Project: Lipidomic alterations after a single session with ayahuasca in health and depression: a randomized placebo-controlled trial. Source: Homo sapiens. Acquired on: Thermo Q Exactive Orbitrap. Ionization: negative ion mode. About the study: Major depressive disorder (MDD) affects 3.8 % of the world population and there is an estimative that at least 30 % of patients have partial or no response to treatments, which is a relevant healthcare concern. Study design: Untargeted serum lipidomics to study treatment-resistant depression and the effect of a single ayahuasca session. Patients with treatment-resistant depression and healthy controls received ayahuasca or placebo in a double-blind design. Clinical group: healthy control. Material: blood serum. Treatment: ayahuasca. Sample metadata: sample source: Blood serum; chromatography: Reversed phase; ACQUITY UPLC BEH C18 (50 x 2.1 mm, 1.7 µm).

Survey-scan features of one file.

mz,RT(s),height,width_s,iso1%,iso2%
372.8654,420,7.7e4,13,-,-
407.2650,420,7.6e4,22,-,-
325.3114,420,7.4e4,3,-,-
467.2862,420,1.2e5,6,-,-
375.2935,420,9.5e4,64,-,-
369.3012,420,7.5e4,40,-,-
530.3016,421,1.7e5,12,-,-
712.3358,421,1.5e5,11,40,-
475.2541,421,8.2e4,9,-,-
343.1762,421,7.3e4,16,-,-
541.3351,422,1.1e5,6,-,-
116.0798,422,7.2e4,28,-,-
176.9810,422,7.2e4,4,-,-
188.0353,423,1.3e5,65,-,-
257.1031,423,8.8e4,58,-,-
347.8782,423,8.6e4,16,-,-
301.1658,424,8.0e4,15,-,-
403.3066,425,2.0e5,7,31,-
186.1136,425,7.7e4,32,-,-
543.2297,425,7.3e4,6,-,-
356.9771,425,8.8e4,30,-,-
183.0330,427,8.5e4,19,-,-
283.1916,427,8.1e4,8,-,-
569.2223,427,8.0e4,19,-,-
142.0121,427,7.7e4,10,-,-
146.9720,428,1.2e5,12,-,-
285.2073,428,9.0e4,27,-,-
125.0431,428,8.8e4,55,-,-
251.1481,429,7.2e4,18,-,-
336.9517,430,7.5e4,12,-,-
221.8003,430,7.5e4,8,-,-
435.8611,431,7.2e4,12,-,-
142.0120,433,1.1e5,13,-,-
249.1496,433,7.2e4,7,-,-
581.3653,434,2.7e5,13,-,-
361.1867,434,7.7e4,19,-,-
141.0116,434,2.5e5,16,-,-
131.0614,434,7.7e4,4,-,-
188.8976,435,1.9e5,113,-,-
270.2522,435,8.3e4,42,-,-
662.3646,436,9.7e4,10,-,-
257.1032,437,8.3e4,14,-,-
217.0881,437,1.3e5,26,-,-
141.0615,438,1.3e5,27,-,-
118.0411,438,1.0e5,78,-,-
233.9785,438,7.2e4,6,-,-
146.9600,439,1.1e5,10,-,-
171.0663,439,7.4e4,16,-,-
111.0201,440,9.2e4,10,-,-
221.9993,440,8.5e4,16,-,-
216.9156,440,9.8e4,15,-,-
141.0115,442,2.6e5,19,-,-
365.8887,442,1.1e5,14,-,-
187.1340,443,9.3e4,72,-,-
223.7980,443,8.8e4,13,-,-
470.2605,443,7.2e4,4,-,-
301.0777,443,7.6e4,75,-,-
274.9622,443,7.4e4,19,-,-
178.9632,444,9.8e4,48,-,-
255.9605,445,9.6e4,50,-,-
659.5494,445,7.2e4,4,-,-
175.0975,446,1.1e5,17,-,-
217.0901,446,1.0e5,16,-,-
313.2385,446,9.9e4,12,-,-
510.3283,446,1.4e5,12,-,-
241.1445,446,1.3e5,19,-,-
243.1602,446,1.0e5,61,-,-
555.3024,446,1.0e5,10,-,-
425.0538,446,9.2e4,7,-,-
531.2841,447,1.7e5,10,-,-
431.0294,447,1.6e5,8,-,-
231.0873,447,1.1e5,22,-,-
246.9942,447,1.0e5,47,-,-
375.1662,447,9.3e4,16,-,-
412.9808,447,8.7e4,5,-,-
255.1238,447,8.3e4,21,-,-
471.2816,448,3.4e5,9,-,-
513.3025,448,2.8e5,9,31,45
417.5434,448,2.6e5,5,-,-
202.0293,448,2.5e5,10,-,-
445.2572,448,2.3e5,7,-,-
104.3319,448,1.6e5,7,-,-
673.4318,448,1.2e5,7,-,-
483.3101,448,1.1e5,6,-,-
319.0340,448,1.0e5,21,-,-
497.3149,448,9.8e4,10,-,-
452.0725,448,9.5e4,9,-,-
276.9314,448,9.4e4,38,-,-
331.1762,448,9.3e4,16,-,-
285.2073,448,8.9e4,21,-,-
316.9248,448,7.9e4,18,-,-
215.1289,448,1.6e5,9,-,-
259.1188,448,1.1e5,13,-,-
407.2828,448,1.1e5,10,-,-
639.2645,448,1.0e5,6,-,-
145.0870,448,9.7e4,48,-,-
287.0445,448,9.6e4,13,-,-
117.0558,448,8.7e4,35,-,-
213.0155,448,8.4e4,7,-,-
572.8053,448,8.1e4,10,-,-
591.2800,449,4.1e5,8,49,58
417.0965,449,2.5e5,8,28,-
199.0976,449,1.9e5,4,-,-
400.3069,449,1.6e5,7,-,-
140.9722,449,1.5e5,18,-,-
141.0920,449,1.3e5,21,-,-
382.0294,449,1.2e5,6,-,-
163.0401,449,1.2e5,77,-,-
131.0713,449,1.2e5,3,-,-
157.0505,449,1.1e5,22,-,-
389.1820,449,1.1e5,15,-,-
689.5575,449,9.4e4,9,-,-
188.9717,449,9.3e4,10,-,-
229.0447,449,9.2e4,58,-,-
165.0556,449,7.7e4,6,-,-
407.2653,449,7.7e4,16,-,-
405.2731,449,7.2e4,7,-,-
619.3002,450,2.8e5,7,46,-
417.5543,450,1.9e5,8,-,-
125.9000,450,1.3e5,14,-,-
183.0047,450,1.0e5,22,-,-
136.8630,450,9.7e4,24,-,-
257.2395,450,9.6e4,11,-,-
445.2426,450,7.3e4,17,-,-
252.9787,451,1.8e5,33,-,-
396.9825,451,1.3e5,12,-,-
141.0626,451,1.2e5,16,-,-
542.3005,451,8.8e4,9,-,-
336.9517,451,8.7e4,6,-,-
282.9713,451,1.7e5,19,-,-
127.0400,451,1.2e5,22,-,-
221.9994,451,9.9e4,13,-,-
303.1450,451,7.5e4,17,-,-
134.8651,452,2.0e5,128,-,-
217.0171,452,1.0e5,29,-,-
234.9758,452,9.1e4,42,-,-
209.0043,452,8.6e4,24,-,-
154.0145,452,8.6e4,30,-,-
157.9940,452,7.2e4,7,-,-
141.0117,453,2.7e5,18,-,-
111.0200,453,8.2e4,11,-,-
274.9624,453,7.5e4,5,-,-
361.1869,453,7.5e4,19,-,-
448.8463,454,7.4e4,9,-,-
139.0765,454,7.2e4,7,-,-
490.8731,454,9.2e4,17,-,-
223.7981,454,8.5e4,16,-,-
230.0281,454,8.3e4,9,-,-
433.9555,455,9.6e4,19,-,-
283.1916,455,9.3e4,24,-,-
121.9441,456,3.6e5,42,-,-
188.8976,456,1.5e5,29,-,-
237.9505,456,7.6e4,10,-,-
190.8946,457,1.3e5,26,-,-
423.3839,457,9.2e4,11,-,-
846.6143,457,7.2e4,10,-,-
430.8354,457,1.2e5,12,-,-
146.9601,457,1.0e5,14,-,-
385.9706,457,9.6e4,24,-,-
508.8128,457,7.3e4,10,-,-
141.0113,458,2.6e5,21,-,-
140.9129,458,9.3e4,21,-,-
393.9049,458,8.9e4,11,-,-
141.0123,459,2.0e5,8,-,-
130.9922,459,1.2e5,32,-,-
364.9281,459,8.3e4,18,-,-
234.9288,460,8.5e4,18,-,-
336.8937,460,8.2e4,17,-,-
209.9690,460,3.9e5,35,-,-
360.0166,461,7.8e4,14,-,-
225.1496,461,7.6e4,18,-,-
245.1030,461,7.5e4,11,-,-
373.8976,462,1.4e5,19,-,-
146.9720,462,1.1e5,7,-,-
442.8668,462,8.0e4,22,-,-
216.9159,462,7.8e4,9,-,-
330.9470,462,7.6e4,14,-,-
305.1605,462,7.6e4,10,-,-
366.8859,463,2.1e5,23,-,-
197.9631,463,1.4e5,31,-,-
131.0614,463,8.6e4,19,-,-
332.8838,463,7.5e4,21,-,-
347.8782,463,7.3e4,19,-,-
257.2397,464,8.2e4,7,-,-
469.8850,465,1.3e5,16,-,-
218.9633,465,8.5e4,27,-,-
355.9778,465,3.2e5,30,-,-
187.1340,465,8.1e4,21,-,-
348.8757,466,1.3e5,37,-,-
226.1451,466,7.9e4,11,-,-
396.1464,466,7.3e4,12,-,-
165.0408,467,7.9e4,35,-,-
148.9701,468,2.1e5,58,-,-
572.8048,468,8.5e4,15,-,-
805.4398,468,8.7e4,5,-,-
352.9489,469,1.2e5,19,-,-
625.2369,469,8.8e4,19,-,-
410.1624,469,8.2e4,8,-,-
375.8942,470,1.4e5,27,-,-
372.8656,470,9.9e4,25,-,-
